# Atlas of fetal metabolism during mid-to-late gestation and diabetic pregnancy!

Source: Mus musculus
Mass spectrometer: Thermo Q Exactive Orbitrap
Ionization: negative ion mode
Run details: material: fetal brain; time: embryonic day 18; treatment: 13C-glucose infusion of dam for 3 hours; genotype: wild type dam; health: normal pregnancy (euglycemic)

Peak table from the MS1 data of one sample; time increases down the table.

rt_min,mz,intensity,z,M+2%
24.81,139.0746,9.6e3,-,-
24.86,163.9857,1.4e4,-,-
24.93,182.9420,1.6e4,-,-
24.93,201.1115,9.4e3,-,-
24.99,126.0906,8.8e3,-,-
25.05,94.9913,3.4e4,-,-
25.05,182.9463,2.7e4,-,-
25.05,182.9809,2.5e4,-,-
25.05,166.0383,1.2e4,-,-
25.05,130.0936,9.7e3,-,-
25.05,264.9418,9.2e3,-,-
25.05,156.0106,8.9e3,-,-
25.05,195.1012,8.8e3,-,-
25.05,155.0331,8.7e3,-,-
25.05,144.9655,8.6e3,-,-
25.05,166.0255,8.2e3,-,-
25.16,182.9556,7.7e4,-,-
25.16,167.0519,2.3e4,-,-
25.16,166.0469,1.8e4,-,-
25.16,168.0286,9.2e3,-,-
25.16,165.9953,8.9e3,-,-
25.23,183.0301,2.2e4,-,-
25.23,91.0294,1.1e4,-,-
25.23,211.1433,8.9e3,-,-
25.29,184.9679,1.7e4,-,-
25.29,186.0752,9.3e3,-,-
25.35,99.0062,1.2e4,-,-
25.35,267.1074,1.1e4,-,-
25.35,211.1073,9.4e3,-,-
25.41,182.9906,5.4e4,-,-
25.41,95.0233,8.2e3,-,-
25.46,294.1775,1.1e4,-,-
25.52,182.9329,4.0e4,-,-
25.52,166.0759,2.0e4,-,-
25.52,257.2381,9.1e3,-,-
25.59,336.8678,8.7e3,-,-
25.64,166.0451,1.9e4,-,-
25.64,99.0798,9.2e3,-,-
25.64,180.1014,8.8e3,-,-
25.64,328.9232,8.5e3,-,-
25.64,309.1692,8.3e3,-,-
25.70,408.1673,8.3e3,-,-
25.76,167.0519,2.2e4,-,-
25.76,166.0286,2.1e4,-,-
25.76,166.0599,1.9e4,-,-
25.76,99.0058,9.5e3,-,-
25.82,282.2787,1.4e4,-,-
25.88,166.0643,1.9e4,-,-
25.88,184.9853,1.7e4,-,-
25.94,166.0598,1.9e4,-,-
26.00,149.0590,1.1e4,-,-
26.12,183.0272,5.1e4,-,-
26.12,166.0451,2.3e4,-,-
26.12,166.0302,2.0e4,-,-
26.12,166.1095,1.6e4,-,-
26.12,296.2576,8.3e3,-,-
26.23,182.9787,3.1e4,-,-
26.23,167.0519,2.1e4,-,-
26.29,185.0551,8.5e3,-,-
26.35,192.0684,1.0e4,-,-
26.41,184.9316,2.0e4,-,-
26.41,182.9818,1.7e4,-,-
26.47,182.8969,4.2e4,-,-
26.47,248.5802,9.7e3,-,-
26.59,183.0293,3.9e4,-,-
26.59,183.0025,1.1e4,-,-
26.70,166.0741,1.6e4,-,-
26.70,184.9848,1.6e4,-,-
26.76,166.0640,1.8e4,-,-
26.82,182.9978,1.4e4,-,-
26.93,166.0597,2.1e4,-,-
27.16,250.9461,8.9e3,-,-
27.28,182.8976,1.7e4,-,-
27.34,165.9956,9.8e3,-,-
27.40,182.9365,6.0e4,-,-
27.51,79.9553,3.1e4,-,-
27.57,309.1695,8.4e3,-,-
27.63,116.9267,3.4e4,-,-
27.74,182.9982,1.6e4,-,-
